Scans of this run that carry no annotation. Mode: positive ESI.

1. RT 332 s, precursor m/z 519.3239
101.0563:11 / 156.0976:10 / 162.0524:11 / 180.9749:9 / 186.0212:15 / 198.0641:10 / 205.9524:9 / 257.7087:9 / 260.1628:100 / 260.2199:11 / 261.1674:50 / 263.1785:10 / 265.0362:9 / 270.8870:10 / 285.1790:9 / 363.2284:9 / 369.9462:9 / 375.2531:9 / 375.6999:10 / 409.1596:15 / 415.2764:12 / 459.2508:9

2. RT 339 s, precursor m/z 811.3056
173.0904:9 / 184.0725:7 / 189.0183:8 / 205.0432:7 / 276.9571:7 / 287.1192:7 / 337.2755:7 / 344.1851:10 / 409.1546:14 / 413.0633:11 / 425.1334:100 / 426.1385:15 / 427.1404:31 / 427.2001:7 / 428.1392:8 / 466.1136:8 / 555.9678:7 / 568.1174:7 / 615.2889:7 / 647.8136:7 / 701.4396:7 / 769.8921:7

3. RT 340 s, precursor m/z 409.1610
97.9843:10 / 105.0478:9 / 119.0799:12 / 129.1030:9 / 137.1322:11 / 151.1109:9 / 159.0821:8 / 164.1262:8 / 167.0835:12 / 169.0886:9 / 177.1627:9 / 216.1197:9 / 229.1939:10 / 236.1009:10 / 242.7914:10 / 266.1277:8 / 267.1210:8 / 285.0780:8 / 285.1854:8 / 291.0194:8 / 407.3338:9 / 409.1605:100

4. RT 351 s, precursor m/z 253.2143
104.0460:12 / 129.0672:8 / 130.0628:10 / 131.0691:4 / 155.0663:8 / 158.0536:7 / 158.1036:7 / 159.0650:11 / 168.0785:23 / 172.0740:17 / 182.0866:8 / 183.0735:8 / 184.0718:100 / 185.0809:25 / 185.9781:7 / 186.0865:8 / 186.2249:4 / 191.0823:8 / 193.0825:9 / 198.0867:9

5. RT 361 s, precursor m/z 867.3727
140.0602:1 / 148.0671:1 / 210.9292:2 / 217.9916:2 / 369.1670:1 / 371.1711:1 / 436.4723:1 / 437.1933:5 / 438.1972:2 / 451.1969:1 / 453.1118:2 / 453.1662:100 / 454.1702:25 / 454.7115:2 / 455.1714:11 / 456.1688:5 / 456.2209:2 / 542.7966:1 / 605.5425:2 / 642.2859:1 / 644.3481:2 / 823.2995:1

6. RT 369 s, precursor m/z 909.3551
179.0091:5 / 192.0339:5 / 312.2845:5 / 326.0025:4 / 352.1561:4 / 419.2922:4 / 437.1914:100 / 438.1944:37 / 440.8933:4 / 489.5774:5 / 491.1323:16 / 493.1357:4 / 494.1267:7 / 495.1483:17 / 496.1572:6 / 497.1532:6 / 499.1604:36 / 500.1650:10 / 571.0491:4 / 627.1401:5 / 681.4195:5 / 867.3499:4

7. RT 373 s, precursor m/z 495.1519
86.0905:17 / 122.0554:14 / 157.0779:11 / 175.0552:13 / 176.0640:10 / 184.0717:27 / 185.0088:10 / 192.1307:13 / 230.0831:16 / 242.9499:16 / 243.1079:11 / 246.0583:10 / 286.9344:10 / 304.9965:11 / 305.9172:12 / 306.2789:10 / 307.2782:13 / 318.0127:14 / 353.8076:12 / 437.1931:100 / 438.1935:22 / 453.1669:10

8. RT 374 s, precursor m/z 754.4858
104.1067:4 / 184.0708:20 / 212.0797:5 / 246.1423:4 / 281.1315:5 / 328.1456:4 / 335.1434:5 / 337.1407:5 / 338.1196:4 / 341.1531:7 / 355.1398:4 / 357.0229:4 / 359.1972:4 / 393.0463:5 / 425.1010:4 / 437.1919:100 / 438.0184:5 / 438.0664:4 / 438.1973:22 / 439.1990:5 / 440.2003:4 / 717.0363:4

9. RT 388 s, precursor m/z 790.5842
103.9465:13 / 114.1343:10 / 117.0887:11 / 157.8236:13 / 175.1325:17 / 183.1288:12 / 184.0718:100 / 215.1596:15 / 233.1715:22 / 300.1965:11 / 328.2393:12 / 340.2871:11 / 344.0194:10 / 349.2517:10 / 352.2834:10 / 375.2109:10 / 455.1831:10 / 605.5523:14 / 606.6854:11 / 621.1415:12 / 629.0291:12 / 713.1133:11

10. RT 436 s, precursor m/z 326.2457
79.0621:12 / 143.8639:13 / 158.0509:17 / 159.0653:27 / 160.0729:14 / 170.0751:20 / 172.0731:67 / 173.0789:21 / 184.0771:27 / 191.0573:15 / 198.0894:23 / 224.1064:16 / 226.1197:14 / 236.0859:14 / 271.1881:12 / 282.2859:14 / 284.2297:12 / 292.3438:11 / 306.2055:17 / 310.2995:12 / 314.1564:13 / 326.2452:100

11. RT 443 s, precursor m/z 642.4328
89.0593:9 / 133.0841:13 / 161.0442:10 / 177.1094:8 / 249.2147:8 / 261.8422:9 / 265.1580:10 / 271.0150:10 / 301.1393:91 / 302.1393:13 / 341.2194:9 / 364.2815:100 / 364.3460:17 / 365.2839:21 / 380.2802:8 / 455.8241:8 / 461.1362:9 / 465.2349:9 / 526.2900:9 / 547.3589:11 / 566.4327:9 / 639.3993:9

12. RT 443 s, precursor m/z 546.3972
86.0927:11 / 100.0696:9 / 104.1031:33 / 120.9662:14 / 144.0000:10 / 146.9799:28 / 147.0770:10 / 163.1119:16 / 169.0735:10 / 173.0907:10 / 205.1033:9 / 247.2036:26 / 251.9809:10 / 289.2491:9 / 301.1468:11 / 341.3029:14 / 404.2431:17 / 419.2849:10 / 443.2892:12 / 487.2775:100 / 488.2830:21 / 488.3203:14

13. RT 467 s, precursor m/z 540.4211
84.0781:23 / 85.0965:14 / 86.0915:15 / 123.1131:24 / 129.1076:16 / 133.0863:14 / 144.0738:14 / 184.0711:31 / 185.0707:14 / 237.0765:16 / 242.2782:24 / 264.2635:22 / 276.9373:18 / 283.2581:65 / 284.2690:28 / 336.1994:14 / 337.1973:16 / 340.3188:100 / 341.3214:36 / 405.1904:15 / 413.1784:15 / 540.4261:15

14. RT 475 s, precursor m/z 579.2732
97.0950:12 / 98.9807:12 / 99.0400:10 / 124.0886:11 / 132.0951:10 / 140.0647:12 / 184.0688:9 / 221.2260:9 / 229.9441:11 / 231.1726:9 / 265.2563:11 / 341.1639:9 / 356.2156:10 / 397.3696:11 / 439.4127:9 / 440.4214:9 / 543.4029:9 / 561.0230:11 / 562.2621:15 / 576.4063:20 / 577.5189:13 / 579.2698:100

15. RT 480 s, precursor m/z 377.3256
109.0962:32 / 121.0625:26 / 125.0272:43 / 134.1067:32 / 143.0855:30 / 159.0323:30 / 171.1373:37 / 182.0822:100 / 182.8869:29 / 184.0697:99 / 196.0969:51 / 203.1720:40 / 204.0030:28 / 205.1347:27 / 206.1524:32 / 216.0617:32 / 235.1342:31 / 237.1320:32 / 279.0823:47 / 327.2535:33 / 359.3031:36 / 362.6570:27

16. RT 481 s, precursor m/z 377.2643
81.9535:43 / 93.0633:52 / 118.0648:50 / 128.0617:47 / 134.9966:33 / 141.1255:38 / 162.1256:33 / 163.0179:42 / 176.9539:30 / 177.1100:35 / 182.0839:100 / 183.0857:45 / 184.0689:43 / 196.1161:34 / 210.1503:40 / 239.1319:42 / 297.2246:33 / 299.1194:43 / 300.1208:33 / 311.2998:42 / 317.1586:35 / 369.3539:36

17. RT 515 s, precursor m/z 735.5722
64.9874:4 / 81.0649:4 / 97.0244:4 / 120.9572:7 / 140.0642:6 / 164.0053:6 / 184.0708:85 / 185.0733:11 / 233.0410:4 / 253.0228:4 / 313.2689:7 / 321.2104:4 / 325.1666:4 / 325.2083:4 / 377.3050:5 / 379.2803:100 / 380.2853:22 / 381.2857:6 / 460.2690:5 / 553.2568:4 / 591.5315:4 / 631.4985:5

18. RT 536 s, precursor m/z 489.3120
111.0758:3 / 118.0802:4 / 135.0779:4 / 181.0797:4 / 189.1201:4 / 199.0535:3 / 200.9033:4 / 208.1011:5 / 229.1165:3 / 233.0693:4 / 246.2209:4 / 252.7456:4 / 257.1003:3 / 288.1349:3 / 307.1255:4 / 310.1744:3 / 382.4316:3 / 400.1694:3 / 437.3042:3 / 472.3029:3 / 487.3079:4 / 489.3109:100

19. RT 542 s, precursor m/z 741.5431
120.9616:35 / 146.9804:32 / 164.0041:25 / 184.0729:83 / 308.2893:19 / 537.5286:19 / 551.4974:24 / 558.4861:93 / 558.5422:19 / 559.4752:40 / 577.5084:42 / 599.4971:94 / 600.5038:32 / 601.5176:85 / 602.5230:26 / 603.5390:52 / 604.5376:20 / 682.4778:100 / 683.4821:46 / 684.4880:25 / 705.5764:25 / 741.5464:90

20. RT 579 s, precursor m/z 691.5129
109.8782:5 / 151.0844:5 / 163.1348:6 / 165.0370:6 / 184.0699:15 / 227.1233:5 / 229.1373:6 / 253.2511:5 / 293.2150:5 / 339.2970:9 / 353.2343:8 / 354.2304:6 / 373.3922:5 / 409.2025:5 / 409.2536:9 / 409.3312:5 / 549.4919:10 / 550.4890:5 / 551.5016:14 / 617.4962:5 / 689.4990:35 / 691.5094:100

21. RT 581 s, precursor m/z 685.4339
95.0841:19 / 110.1056:13 / 121.1062:12 / 131.0828:13 / 137.0533:15 / 153.1291:12 / 164.0057:29 / 170.1194:15 / 206.0525:12 / 245.1797:13 / 367.3855:12 / 381.2733:12 / 419.3541:12 / 491.4055:12 / 524.4675:24 / 544.7251:12 / 545.4534:20 / 551.4174:13 / 617.5079:16 / 643.4290:13 / 645.5246:14 / 685.4350:100

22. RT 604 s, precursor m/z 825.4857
86.0944:9 / 109.1005:8 / 121.1042:8 / 144.0432:11 / 184.0715:100 / 198.1038:8 / 237.8890:9 / 303.9822:10 / 305.9784:57 / 306.9798:27 / 308.2935:9 / 589.5081:8 / 603.5180:9 / 708.5535:9 / 755.5325:9 / 764.4981:11 / 765.4991:10 / 766.5724:10 / 807.4637:8 / 822.5605:10 / 823.6611:8 / 825.4746:13

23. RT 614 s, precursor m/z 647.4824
81.0650:8 / 101.0683:8 / 129.0625:8 / 131.0849:7 / 184.0643:8 / 215.1828:9 / 269.2470:7 / 302.0730:7 / 313.2766:8 / 314.2797:7 / 333.1991:8 / 335.2181:12 / 336.2177:8 / 391.2483:8 / 410.0026:7 / 442.3098:7 / 484.2875:8 / 507.4375:8 / 558.5632:8 / 645.4648:19 / 645.6216:8 / 647.4891:100

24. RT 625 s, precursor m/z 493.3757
123.1077:9 / 127.0853:9 / 133.0064:10 / 151.1432:9 / 306.3177:10 / 309.1016:15 / 318.7982:19 / 363.7809:9 / 365.1673:24 / 375.1580:11 / 379.7810:9 / 389.2376:13 / 405.3246:100 / 405.3941:11 / 406.3310:28 / 433.3239:91 / 433.3781:11 / 434.3195:14 / 451.3315:38 / 452.3377:13 / 454.3333:10 / 493.3769:10

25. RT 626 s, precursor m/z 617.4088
101.0668:56 / 124.0823:19 / 134.0862:18 / 140.1146:16 / 166.0809:14 / 171.0804:20 / 205.1122:24 / 211.2069:17 / 240.8941:14 / 251.1206:18 / 259.2339:19 / 281.2956:19 / 307.2997:15 / 337.2876:14 / 364.9516:14 / 369.8900:14 / 379.3744:15 / 492.3764:17 / 517.3658:24 / 568.5743:18 / 615.4290:16 / 615.5838:100

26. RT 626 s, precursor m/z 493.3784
137.0929:7 / 166.0960:9 / 196.0968:7 / 253.0375:12 / 254.0299:8 / 310.1039:14 / 325.8094:7 / 365.1692:11 / 397.3661:9 / 405.3252:100 / 406.3318:19 / 410.1722:8 / 419.3094:8 / 433.3196:55 / 433.4128:8 / 434.3205:23 / 435.3381:10 / 451.3316:49 / 452.3283:25 / 453.3375:9 / 455.4041:7 / 493.3790:10

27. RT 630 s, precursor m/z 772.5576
81.0939:6 / 120.9656:10 / 125.0008:6 / 133.0867:11 / 137.1304:7 / 146.9826:6 / 147.9828:6 / 165.0093:7 / 184.0721:100 / 185.0788:14 / 238.0500:7 / 248.8545:6 / 547.3276:6 / 627.5304:6 / 629.5460:8 / 631.5033:6 / 631.5689:6 / 633.5830:8 / 634.5824:9 / 712.5581:6 / 769.5409:7 / 772.5477:8

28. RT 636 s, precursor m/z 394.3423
86.0931:6 / 98.9784:5 / 106.0606:6 / 127.1069:6 / 134.0931:49 / 135.0770:7 / 135.0956:9 / 184.0708:8 / 210.0486:6 / 213.1427:6 / 222.0717:5 / 238.8513:6 / 239.0634:6 / 246.0634:6 / 250.9395:6 / 313.1846:7 / 322.2512:7 / 323.2545:6 / 324.2704:6 / 379.3139:5 / 392.3791:7 / 394.3424:100

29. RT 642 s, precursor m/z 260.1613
91.0491:13 / 93.0613:14 / 107.0563:16 / 116.0430:13 / 118.0583:15 / 119.0714:14 / 122.0574:17 / 133.0473:26 / 133.0771:16 / 136.0821:14 / 146.0572:24 / 147.0117:13 / 147.0639:55 / 162.0978:14 / 172.0668:13 / 174.0517:23 / 175.0366:15 / 175.0600:100 / 184.1066:17 / 188.0708:31 / 217.1528:13 / 260.1615:53

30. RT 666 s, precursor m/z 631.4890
98.0219:16 / 112.0752:17 / 115.9618:13 / 188.0797:15 / 192.8975:12 / 202.1447:15 / 263.2273:14 / 266.1413:16 / 281.0485:15 / 317.1589:12 / 319.2227:19 / 322.2774:14 / 349.1862:16 / 352.2017:16 / 375.2498:14 / 431.3295:13 / 449.4506:16 / 514.6826:15 / 586.4108:14 / 629.4684:100 / 629.5480:23 / 631.4878:78

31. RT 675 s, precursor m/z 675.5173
124.0846:16 / 141.1614:16 / 197.1370:16 / 203.1242:20 / 226.9493:17 / 257.9937:16 / 325.2721:14 / 377.3754:14 / 391.2422:14 / 539.4084:18 / 613.3401:15 / 630.4578:15 / 635.5593:15 / 649.4160:15 / 659.5363:17 / 660.6446:14 / 672.5313:14 / 672.6030:14 / 673.4938:29 / 673.5679:20 / 673.6465:21 / 675.5194:100

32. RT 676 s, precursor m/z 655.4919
108.0877:9 / 115.0861:7 / 123.0704:10 / 135.0065:7 / 162.0428:9 / 191.1709:9 / 213.1444:11 / 216.9136:8 / 228.2030:10 / 233.0241:8 / 313.2987:9 / 336.2557:8 / 366.3701:8 / 387.3736:9 / 512.4047:8 / 588.5333:33 / 589.5399:17 / 617.5079:8 / 619.3865:9 / 638.4249:8 / 653.4848:12 / 655.4886:100

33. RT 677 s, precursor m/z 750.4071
97.1031:5 / 137.0908:4 / 141.1590:4 / 175.1003:4 / 184.0709:4 / 185.0849:4 / 255.2263:5 / 313.2173:4 / 383.3419:4 / 455.3583:3 / 605.5438:9 / 608.5756:3 / 631.7810:4 / 656.3083:4 / 693.3437:5 / 709.3817:100 / 710.3829:45 / 711.3774:51 / 711.5090:7 / 712.3748:20 / 714.0498:4 / 748.5186:5

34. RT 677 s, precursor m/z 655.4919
96.0832:13 / 166.0912:10 / 226.9492:11 / 244.1137:10 / 252.9638:10 / 263.2342:17 / 277.2173:9 / 310.1079:9 / 312.0890:10 / 313.2736:11 / 313.3088:11 / 314.3864:12 / 320.2221:11 / 336.2552:12 / 422.4177:10 / 560.4128:10 / 588.5318:19 / 589.5242:16 / 597.4098:10 / 603.5476:16 / 637.4650:10 / 655.4896:100

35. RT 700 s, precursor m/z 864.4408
119.0791:24 / 120.0854:8 / 133.0567:8 / 215.1074:7 / 282.0893:8 / 301.2035:7 / 314.1252:7 / 368.2778:7 / 415.2082:7 / 428.2495:11 / 429.2501:13 / 430.2560:8 / 453.1883:7 / 576.3008:8 / 580.5527:8 / 602.5118:8 / 725.5612:9 / 728.5760:8 / 730.5789:8 / 800.5467:7 / 862.5848:7 / 864.4373:100

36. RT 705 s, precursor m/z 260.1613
83.0568:11 / 95.0627:11 / 104.0438:10 / 105.0643:10 / 109.0381:10 / 111.0526:9 / 118.0584:10 / 134.0554:13 / 145.0827:15 / 146.0581:16 / 147.0630:45 / 147.1035:11 / 148.0623:13 / 159.0819:10 / 172.0751:11 / 174.0579:14 / 174.0964:9 / 175.0597:100 / 175.0893:11 / 186.0540:21 / 188.0659:36 / 204.1109:10

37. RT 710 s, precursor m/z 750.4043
99.0916:10 / 158.9672:16 / 162.1031:10 / 165.1080:26 / 166.0965:33 / 184.0703:28 / 184.0907:11 / 187.0913:11 / 252.9728:9 / 379.3467:11 / 464.2109:11 / 497.3906:11 / 606.5476:15 / 649.5211:11 / 683.0516:10 / 709.3789:100 / 710.3870:52 / 711.3849:34 / 712.3781:16 / 746.5135:13 / 747.4916:15 / 748.4850:15

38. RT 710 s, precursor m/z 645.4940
89.0514:17 / 90.0654:18 / 101.0665:16 / 106.9680:13 / 109.0963:14 / 119.9974:12 / 131.0805:13 / 147.1132:12 / 190.8955:14 / 199.0841:11 / 339.2944:16 / 369.2245:14 / 418.9798:15 / 480.9910:12 / 577.4855:14 / 580.5287:14 / 608.4203:100 / 609.5932:13 / 610.4279:14 / 626.6041:13 / 643.4481:12 / 643.4933:16

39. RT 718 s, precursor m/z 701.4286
86.0907:10 / 112.0838:12 / 124.9963:9 / 138.1331:8 / 160.0143:10 / 161.8831:10 / 184.0708:100 / 185.0733:12 / 237.2119:10 / 306.2376:9 / 427.3058:8 / 578.5240:13 / 601.5125:9 / 625.4657:10 / 632.4827:8 / 632.6154:9 / 645.3701:83 / 646.3702:34 / 647.3644:13 / 647.4614:10 / 698.4911:9 / 699.4634:8

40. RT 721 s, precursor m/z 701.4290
184.0713:77 / 187.1433:9 / 228.1448:14 / 254.8740:10 / 356.0780:11 / 413.2911:9 / 528.2474:10 / 529.2668:9 / 559.4675:11 / 563.4962:10 / 576.4968:14 / 605.9725:10 / 627.4216:9 / 631.5118:11 / 632.5159:14 / 645.2567:11 / 645.3676:100 / 646.3662:95 / 647.3768:17 / 648.3762:14 / 690.5391:9 / 698.4362:10

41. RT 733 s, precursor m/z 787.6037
86.0950:17 / 87.0383:15 / 97.0967:17 / 146.9752:13 / 157.1196:14 / 164.0052:21 / 184.0705:100 / 185.0715:25 / 203.1258:13 / 229.1423:13 / 309.2770:12 / 445.1771:13 / 517.5301:14 / 539.8622:13 / 577.4695:13 / 600.5248:14 / 605.5285:13 / 639.4534:15 / 649.5061:26 / 785.4734:12 / 785.5648:21 / 787.5968:27

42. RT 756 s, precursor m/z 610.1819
93.0134:17 / 121.0755:17 / 147.0642:32 / 149.0399:34 / 221.0792:54 / 222.0798:24 / 239.0924:27 / 264.2688:15 / 267.9955:16 / 279.9695:15 / 281.0497:16 / 285.0096:19 / 299.0565:18 / 300.0640:16 / 325.6584:15 / 326.9580:15 / 355.0686:100 / 356.0672:34 / 357.0730:21 / 358.0641:20 / 373.0761:26 / 420.9876:23

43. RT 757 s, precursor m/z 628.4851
89.0528:6 / 101.0640:7 / 105.0761:7 / 195.9679:7 / 219.0633:7 / 226.0293:8 / 226.9477:7 / 256.9425:7 / 263.2334:6 / 264.2689:7 / 313.2696:21 / 331.1618:7 / 355.2788:7 / 550.3558:8 / 558.3312:7 / 558.4768:7 / 559.9529:10 / 560.4980:100 / 561.5028:50 / 562.5073:9 / 576.4930:9 / 593.5074:9

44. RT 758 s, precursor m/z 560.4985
90.9747:3 / 109.0957:2 / 154.1633:3 / 162.9944:3 / 230.1060:3 / 235.2031:2 / 236.9808:3 / 240.9851:3 / 255.0531:3 / 270.1471:3 / 275.1198:2 / 310.8835:2 / 323.9806:3 / 324.1235:3 / 432.2816:2 / 438.7991:3 / 514.3959:3 / 527.5540:3 / 543.5168:3 / 557.5045:3 / 558.5581:3 / 560.4991:100

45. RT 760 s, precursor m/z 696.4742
95.1013:6 / 98.0945:5 / 123.0366:5 / 138.1046:6 / 227.2028:7 / 274.1882:6 / 300.8095:5 / 311.2848:10 / 383.3247:5 / 415.1422:5 / 428.7890:5 / 505.2719:6 / 532.5119:6 / 555.4379:5 / 560.4977:100 / 561.5054:38 / 561.5663:9 / 562.5054:15 / 564.4537:5 / 633.5483:5 / 693.0457:5 / 694.6202:28

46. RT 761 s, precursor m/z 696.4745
112.1151:5 / 195.1263:7 / 310.3102:4 / 363.9905:5 / 369.3425:4 / 406.3159:4 / 410.3306:4 / 457.1872:5 / 493.8495:4 / 560.5003:100 / 560.6154:6 / 561.4438:4 / 561.4985:42 / 562.4929:11 / 576.5068:5 / 578.5315:5 / 582.4982:7 / 633.5014:4 / 639.4898:7 / 659.5292:4 / 694.4889:5 / 694.6309:17

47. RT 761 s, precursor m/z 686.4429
87.0386:21 / 243.1542:18 / 269.1787:18 / 336.3573:33 / 380.1676:19 / 402.3825:16 / 448.3719:17 / 463.0204:16 / 483.4919:18 / 523.4620:19 / 524.4969:20 / 549.4890:23 / 560.2466:18 / 560.5009:86 / 560.6002:18 / 561.3718:23 / 561.4987:100 / 562.4977:20 / 664.4136:16 / 683.5029:27 / 683.5600:16 / 684.4288:20

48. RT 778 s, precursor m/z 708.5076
121.0992:9 / 177.1201:11 / 184.0714:23 / 206.1402:10 / 208.8893:9 / 227.8712:10 / 363.1669:10 / 439.2060:12 / 495.2603:50 / 496.2754:14 / 551.3203:100 / 552.3318:38 / 553.3295:10 / 555.3903:9 / 607.3903:85 / 608.3882:44 / 609.3957:29 / 639.4921:10 / 640.5182:10 / 663.4500:57 / 664.4562:45 / 665.4574:17

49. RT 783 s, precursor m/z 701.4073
83.0640:7 / 89.0532:7 / 104.1006:17 / 124.9960:6 / 132.9809:7 / 176.1431:7 / 178.0080:6 / 179.1796:11 / 184.0695:100 / 185.0730:9 / 186.0647:8 / 224.1244:8 / 236.8870:8 / 300.0347:6 / 335.9920:9 / 563.5028:8 / 626.4791:7 / 635.6126:7 / 661.5729:7 / 663.4661:8 / 699.4568:10 / 701.4109:16

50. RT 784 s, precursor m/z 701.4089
103.0628:10 / 111.0400:11 / 141.1634:6 / 184.0703:100 / 185.0717:7 / 186.2004:7 / 226.9487:14 / 233.1736:7 / 234.1779:8 / 235.1676:7 / 264.2603:7 / 320.0045:7 / 329.0395:9 / 339.2870:7 / 502.4906:8 / 535.3058:7 / 561.4998:7 / 579.4321:7 / 631.5449:7 / 640.4786:6 / 685.5447:7 / 701.4156:16

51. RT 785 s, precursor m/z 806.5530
85.0351:13 / 127.0730:14 / 140.0783:27 / 141.1003:24 / 142.0949:17 / 143.0798:71 / 144.0739:70 / 144.1104:41 / 146.0711:12 / 146.9775:23 / 148.0842:19 / 184.0715:100 / 185.0753:25 / 185.9973:19 / 218.0213:13 / 615.4928:14 / 625.5153:15 / 686.4490:16 / 689.6514:15 / 751.5358:21 / 770.4791:12 / 803.5405:14

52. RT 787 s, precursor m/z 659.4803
87.0386:16 / 148.0356:13 / 164.0042:13 / 216.9156:13 / 320.8726:13 / 344.7720:14 / 383.1658:14 / 387.2043:13 / 439.2028:13 / 479.1742:13 / 493.9424:13 / 495.2682:100 / 496.2587:16 / 508.4011:13 / 517.4223:13 / 521.4523:23 / 551.3247:56 / 591.4910:57 / 592.4948:19 / 600.4050:14 / 607.3823:68 / 657.3857:13

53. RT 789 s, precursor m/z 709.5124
164.0072:23 / 173.0696:14 / 184.0704:28 / 186.0712:17 / 251.1672:13 / 286.9139:13 / 287.2070:12 / 427.6830:14 / 452.2021:14 / 495.2612:37 / 496.2688:20 / 549.4839:16 / 551.3271:100 / 552.3278:37 / 607.3901:55 / 607.7973:13 / 608.3937:45 / 663.4492:57 / 664.4536:36 / 665.4529:16 / 669.4405:13 / 670.4639:13

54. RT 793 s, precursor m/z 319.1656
82.9501:13 / 107.0594:22 / 137.0907:12 / 167.0583:11 / 194.9962:11 / 198.0937:12 / 210.0988:15 / 212.1069:11 / 213.1108:49 / 214.1141:24 / 215.1172:11 / 216.0914:14 / 223.0962:11 / 237.1154:23 / 238.1080:25 / 251.1393:11 / 260.1628:12 / 261.1117:17 / 261.1513:11 / 266.1480:11 / 278.1396:13 / 319.1644:100

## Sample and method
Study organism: Homo sapiens
Instrument: maXis
Preparation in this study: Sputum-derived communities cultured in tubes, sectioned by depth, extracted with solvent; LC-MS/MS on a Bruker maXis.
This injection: material: sputum culture section
Data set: 3D WinCF Tubes
Tags: cystic fibrosis
